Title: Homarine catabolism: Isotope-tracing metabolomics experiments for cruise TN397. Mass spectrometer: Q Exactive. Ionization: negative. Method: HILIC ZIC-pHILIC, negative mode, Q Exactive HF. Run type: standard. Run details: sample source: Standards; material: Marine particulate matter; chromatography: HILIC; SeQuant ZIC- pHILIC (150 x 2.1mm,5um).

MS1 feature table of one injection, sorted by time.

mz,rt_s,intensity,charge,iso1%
100.0030,742,8.5e4,-,-
164.0459,742,8.3e4,-,-
116.0344,742,7.4e4,-,-
178.0617,742,7.3e4,-,-
94.0400,742,6.7e4,-,-
213.0886,742,6.2e4,-,-
115.0140,742,6.0e4,-,-
115.0504,742,5.8e4,-,-
143.0356,742,4.6e4,-,-
151.0506,742,4.6e4,-,-
172.0511,742,4.2e4,-,-
96.0445,742,4.1e4,-,-
88.0393,743,1.3e5,-,-
61.0271,744,9.8e4,-,-
152.9704,744,7.7e4,-,-
214.0803,744,7.7e4,-,-
95.9608,744,4.7e4,-,-
61.0176,745,3.0e5,-,-
244.0593,745,2.2e5,-,-
172.0098,745,8.8e4,-,-
175.0913,745,4.1e4,-,-
78.9579,746,1.6e5,-,-
61.0037,746,5.0e4,-,-
94.9633,746,3.9e4,-,-
182.0584,747,1.7e5,-,-
115.0028,749,4.6e4,-,-
165.0409,749,3.9e4,-,-
213.0895,752,5.5e4,-,-
115.0292,752,5.1e4,-,-
132.0195,752,5.0e4,-,-
169.0515,752,4.4e4,-,-
61.0015,752,2.8e5,-,-
133.0592,752,8.1e4,-,-
174.0668,752,7.4e4,-,-
191.9753,752,5.4e4,-,-
196.0627,752,4.2e4,-,-
126.0300,752,4.1e4,-,-
119.0354,753,4.6e4,-,-
97.0033,753,3.7e4,-,-
239.0168,756,4.4e5,-,-
61.0095,756,5.3e4,-,-
278.9968,756,4.6e4,-,-
80.0107,758,4.3e4,-,-
134.0463,760,3.6e5,-,-
122.0350,760,2.7e5,-,-
120.0194,760,6.3e4,-,-
135.0303,760,6.0e4,-,-
82.9599,760,5.7e4,-,-
104.0244,760,5.1e4,-,-
191.0934,760,4.1e4,-,-
271.1053,762,2.5e5,-,-
134.9810,762,1.3e5,-,-
211.9121,762,4.8e4,-,-
95.9751,762,4.6e4,-,-
170.9964,762,4.2e4,-,-
225.0894,762,3.7e4,-,-
68.0243,764,6.6e4,-,-
216.0892,764,4.4e4,-,-
212.2359,764,4.2e4,-,-
152.0458,766,1.1e5,-,-
98.0349,766,9.1e4,-,-
107.0371,766,5.9e4,-,-
91.0210,767,2.4e5,-,-
92.0495,767,1.3e5,-,-
215.0742,768,9.7e4,-,-
61.0073,768,5.4e4,-,-
117.9277,768,5.3e4,-,-
116.9514,769,1.4e5,-,-
61.0271,769,1.3e5,-,-
116.6921,769,6.4e4,-,-
137.9398,769,4.6e4,-,-
172.9763,770,1.9e5,-,-
788.8968,770,6.6e4,-,-
82.9599,770,5.7e4,-,-
122.0350,771,3.0e5,-,-
61.0027,771,2.3e5,-,-
123.0191,771,8.8e4,-,-
116.0344,771,8.2e4,-,-
214.0806,771,7.7e4,-,-
788.9331,771,7.6e4,-,-
156.9986,772,3.6e5,-,-
160.0622,772,5.9e4,-,-
61.1151,773,3.1e5,-,-
139.0005,773,1.2e5,-,-
158.9962,773,7.7e4,-,-
117.3460,773,6.3e4,-,-
116.9948,775,1.2e5,-,-
76.9869,775,3.1e5,-,-
117.0845,775,1.2e5,-,-
100.0111,775,7.2e4,-,-
117.0911,775,3.7e4,-,-
61.0358,776,1.2e5,-,-
132.0295,776,3.8e4,-,-
129.0548,777,7.3e4,-,-
202.0734,777,6.4e4,-,-
61.0014,778,4.2e5,-,-
138.0301,778,6.2e4,-,-
84.0273,778,4.7e4,-,-
154.0615,779,6.6e4,-,-
93.0003,780,4.5e4,-,-
85.0397,780,4.0e4,-,-
133.0592,781,7.8e4,-,-
162.0778,781,5.6e4,-,-
185.0828,781,4.8e4,-,-
154.9467,782,6.2e4,-,-
184.9938,783,7.4e4,-,-
211.9120,783,4.9e4,-,-
91.0390,783,4.7e4,-,-
110.0238,783,3.9e4,-,-
161.0827,783,3.9e4,-,-
122.0350,784,1.9e5,-,-
82.9599,784,4.2e4,-,-
174.0668,784,4.1e4,-,-
94.9898,784,3.8e4,-,-
122.0350,788,2.3e5,-,-
112.0395,791,5.7e4,-,-
135.9702,791,5.0e4,-,-
61.0021,791,1.7e5,-,-
205.1597,793,6.4e4,-,-
174.0781,793,4.4e4,-,-
271.1052,793,4.0e4,-,-
137.0460,793,4.0e4,-,-
113.0234,793,3.7e4,-,-
208.9498,794,4.4e4,-,-
95.9751,795,3.8e4,-,-
117.0912,796,4.1e4,-,-
214.0809,797,6.5e4,-,-
272.9249,797,3.8e4,-,-
156.0561,799,5.8e4,-,-
61.0018,800,2.3e5,-,-
228.0699,801,4.5e4,-,-
256.9469,804,4.6e4,-,-
291.1092,805,2.8e5,1,14
107.0372,805,4.1e4,-,-
103.0027,807,4.5e4,-,-
122.0350,808,2.1e5,-,-
135.9702,808,3.8e4,-,-
71.0127,809,1.5e5,-,-
122.0350,813,2.4e5,-,-
61.0026,813,1.9e5,-,-
259.0229,817,3.6e5,-,-
214.0811,818,7.7e4,-,-
207.9531,818,4.3e4,-,-
196.0626,818,4.3e4,-,-
143.0356,818,4.0e4,-,-
61.9960,819,4.5e5,-,-
152.0396,819,6.0e4,-,-
91.0390,821,4.7e4,-,-
107.0371,822,6.2e4,-,-
213.0891,822,4.3e4,-,-
113.0235,822,3.7e4,-,-
122.0350,823,3.2e5,-,-
117.9278,823,5.1e4,-,-
119.0354,823,4.5e4,-,-
135.9702,823,4.1e4,-,-
165.0188,823,4.0e4,-,-
172.0512,823,3.9e4,-,-
61.0358,824,1.0e5,-,-
61.0367,827,5.7e4,-,-
144.0559,829,1.1e5,-,-
92.0324,829,7.5e4,-,-
150.9588,829,5.1e4,-,-
230.1049,829,5.1e4,-,-
157.0115,829,4.9e4,-,-
97.0033,829,4.6e4,-,-
198.9560,829,4.5e4,-,-
162.0303,829,4.1e4,-,-
123.0303,829,3.7e4,-,-
61.9960,829,4.8e5,-,-
61.0040,830,6.4e4,-,-
114.0187,831,1.3e5,-,-
61.0270,831,8.4e4,-,-
213.0888,831,3.7e4,-,-
289.1159,832,2.8e5,-,-
99.0554,832,4.8e4,-,-
112.0143,833,5.3e4,-,-
213.0742,834,6.8e4,-,-
156.9425,834,4.8e4,-,-
119.0354,838,4.9e4,-,-
117.9277,838,4.0e4,-,-
213.0890,838,3.9e4,-,-
131.0436,838,3.8e4,-,-
122.0350,839,4.2e5,-,-
228.0891,839,6.9e4,-,-
155.0357,839,5.1e4,-,-
196.0626,839,4.7e4,-,-
149.0543,839,4.5e4,-,-
205.0730,839,4.5e4,-,-
147.0557,839,4.0e4,-,-
158.0353,839,3.7e4,-,-
94.9632,840,4.4e4,-,-
139.0618,841,3.8e4,-,-
151.0700,841,3.8e4,-,-
61.0011,841,3.9e5,-,-
109.9411,841,5.8e4,-,-
115.0140,841,5.6e4,-,-
137.0541,841,4.3e4,-,-
115.0027,841,4.2e4,-,-
198.9560,841,4.2e4,-,-
61.9962,842,4.8e5,-,-
137.0460,843,5.8e4,-,-
80.0107,844,4.4e4,-,-
208.9497,844,4.3e4,-,-
149.0543,844,4.2e4,-,-
133.9843,846,1.8e5,-,-
214.0811,847,6.7e4,-,-
180.0775,849,4.4e4,-,-
108.0445,850,4.8e4,-,-
199.0736,850,3.7e4,-,-
96.0445,851,5.2e4,-,-
172.0702,851,4.6e4,-,-
174.9405,851,4.3e4,-,-
259.0229,851,3.9e4,-,-
61.0431,852,4.9e4,-,-
61.0053,853,5.7e4,-,-
61.0105,853,4.9e4,-,-
121.0592,853,4.7e4,-,-
80.0243,853,4.6e4,-,-
102.9877,853,4.5e4,-,-
162.0303,853,4.0e4,-,-
89.9798,853,3.8e4,-,-
108.0193,854,2.4e5,-,-
138.0665,854,2.2e5,-,-
93.0277,854,5.7e4,-,-
97.0033,854,5.2e4,-,-
213.0890,854,4.7e4,-,-
147.0556,854,4.3e4,-,-
61.0270,854,8.9e4,-,-
83.9931,854,4.1e4,-,-
243.1001,855,4.1e4,-,-
171.1385,855,3.8e4,-,-
85.0032,856,4.0e4,-,-
205.0730,858,4.5e4,-,-
151.0701,858,3.7e4,-,-
108.0323,859,3.9e4,-,-
115.0027,860,3.7e4,-,-
227.0782,862,3.9e4,-,-
256.9469,863,5.1e4,-,-
121.0510,864,4.8e5,-,-
78.9178,864,6.2e4,-,-
208.9497,864,5.8e4,-,-
125.0347,865,1.9e5,-,-
119.0479,865,6.2e4,-,-
188.0938,865,5.4e4,-,-
135.0192,865,5.4e4,-,-
141.0662,865,5.3e4,-,-
199.0622,865,5.3e4,-,-
241.0848,865,4.5e4,-,-
239.1059,865,4.1e4,-,-
228.0891,866,8.3e4,-,-
207.9533,866,4.5e4,-,-
93.0197,866,4.3e4,-,-
76.9902,866,4.4e5,-,-
83.9931,866,6.1e4,-,-
177.0414,866,4.3e4,-,-
180.0774,866,4.1e4,-,-
207.0886,866,3.7e4,-,-
108.0445,866,3.7e4,-,-
213.0892,869,6.5e4,-,-
200.0576,871,6.4e4,-,-
172.0511,871,3.8e4,-,-
61.0175,872,4.0e5,-,-
135.9443,872,3.5e5,-,-
134.0715,872,1.7e5,-,-
61.0359,872,1.2e5,-,-
93.0003,872,4.3e4,-,-
158.0353,873,5.0e4,-,-
172.0704,873,3.9e4,-,-
243.0999,873,3.7e4,-,-
149.9620,874,5.2e4,-,-
153.0299,874,4.4e4,-,-
112.0143,874,3.9e4,-,-
137.0712,874,3.9e4,-,-
61.0015,875,3.0e5,-,-
155.0357,875,7.4e4,-,-
198.9560,875,3.8e4,-,-
116.0244,876,1.8e5,-,-
96.0445,876,4.7e4,-,-
61.0269,877,7.8e4,-,-
214.0802,878,7.7e4,-,-
84.0444,878,6.0e4,-,-
95.0240,881,4.6e5,-,-
61.0367,881,6.7e4,-,-
131.0435,881,6.3e4,-,-
167.0570,881,4.9e4,-,-
188.0937,881,4.8e4,-,-
176.0575,881,4.2e4,-,-
242.1048,881,3.8e4,-,-
126.0300,882,7.0e4,-,-
199.0736,882,4.6e4,-,-
93.0003,882,4.2e4,-,-
149.0349,882,3.9e4,-,-
136.9391,883,1.5e5,-,-
237.1245,883,4.3e4,-,-
124.0507,884,3.8e5,-,-
213.0892,884,7.5e4,-,-
176.0460,884,5.7e4,-,-
122.0715,884,5.5e4,-,-
211.0737,884,5.3e4,-,-
97.0033,884,5.0e4,-,-
93.0194,884,4.6e4,-,-
141.0298,884,4.2e4,-,-
185.0465,884,3.8e4,-,-
134.0351,885,4.8e5,-,-
61.9982,885,1.2e5,-,-
96.0193,885,6.4e4,-,-
137.0712,885,4.8e4,-,-
243.1002,885,4.2e4,-,-
108.0445,886,4.9e4,-,-
165.0410,888,4.9e4,-,-
99.0554,888,4.7e4,-,-
138.0665,889,2.9e5,-,-
213.0892,889,6.2e4,-,-
114.0551,889,5.4e4,-,-
135.0385,889,5.0e4,-,-
164.0653,889,5.0e4,-,-
114.0187,890,1.9e5,-,-
61.0359,890,1.1e5,-,-
210.9081,890,5.4e4,-,-
115.0036,890,3.9e4,-,-
61.0174,890,3.2e5,-,-
176.9321,890,6.3e4,-,-
176.0574,890,5.8e4,-,-
159.0305,891,8.0e4,-,-
230.1048,891,5.2e4,-,-
214.0807,891,4.9e4,-,-
252.9213,892,6.6e4,-,-
216.8969,893,5.4e4,-,-
85.0032,893,4.6e4,-,-
121.0591,893,4.0e4,-,-
118.9411,894,6.3e4,-,-
170.0469,894,5.0e4,-,-
162.0303,894,5.0e4,-,-
194.9303,895,1.1e5,-,-
98.9633,895,6.2e4,-,-
136.9392,896,4.2e5,-,-
98.9549,896,2.9e5,-,-
152.9169,896,9.0e4,-,-
112.0143,896,5.2e4,-,-
199.0622,896,4.4e4,-,-
61.0017,897,2.1e5,-,-
137.9398,897,1.8e5,-,-
97.9585,897,5.6e4,-,-
61.0271,898,9.5e4,-,-
68.0243,898,6.0e4,-,-
124.0590,899,4.6e4,-,-
196.9278,899,4.4e4,-,-
123.0303,900,4.7e4,-,-
108.0557,901,1.6e5,-,-
138.9369,901,6.1e4,-,-
84.0444,901,5.6e4,-,-
237.0895,901,4.3e4,-,-
237.1245,901,4.2e4,-,-
227.0774,901,4.1e4,-,-
210.0594,902,9.8e4,-,-
176.0574,902,6.0e4,-,-
213.0888,902,5.7e4,-,-
119.0480,902,4.5e4,-,-
61.0066,903,6.7e4,-,-
199.0735,903,5.9e4,-,-
172.0511,903,5.5e4,-,-
243.1002,903,5.5e4,-,-
93.0196,903,5.3e4,-,-
119.0354,903,4.8e4,-,-
241.0846,903,4.7e4,-,-
217.0729,903,4.2e4,-,-
80.0107,903,4.2e4,-,-
103.9979,905,6.1e4,-,-
211.0737,905,5.0e4,-,-
103.0290,905,3.7e4,-,-
96.0081,906,1.1e5,-,-
116.0344,906,8.0e4,-,-
169.0514,906,7.1e4,-,-
188.0938,906,6.9e4,-,-
141.0297,906,5.9e4,-,-
96.0193,906,5.3e4,-,-
203.0565,906,5.2e4,-,-
157.0115,906,4.9e4,-,-
139.0617,906,4.4e4,-,-
185.0465,907,4.4e4,-,-
112.0030,907,4.3e4,-,-
139.0505,908,1.4e5,-,-
213.0893,908,6.9e4,-,-
229.0845,908,6.5e4,-,-
80.0243,908,6.5e4,-,-
135.0192,908,6.4e4,-,-
165.0410,908,5.6e4,-,-
180.0775,908,4.7e4,-,-
237.0894,908,4.6e4,-,-
108.0323,908,4.4e4,-,-
239.1059,908,4.1e4,-,-
141.0007,910,6.1e4,-,-
147.0557,910,5.5e4,-,-
82.9599,910,5.1e4,-,-
108.0445,910,4.2e4,-,-
78.9580,911,1.6e5,-,-
91.0390,911,5.0e4,-,-
131.0435,911,4.2e4,-,-
228.0699,911,3.7e4,-,-
166.9745,912,1.6e5,-,-
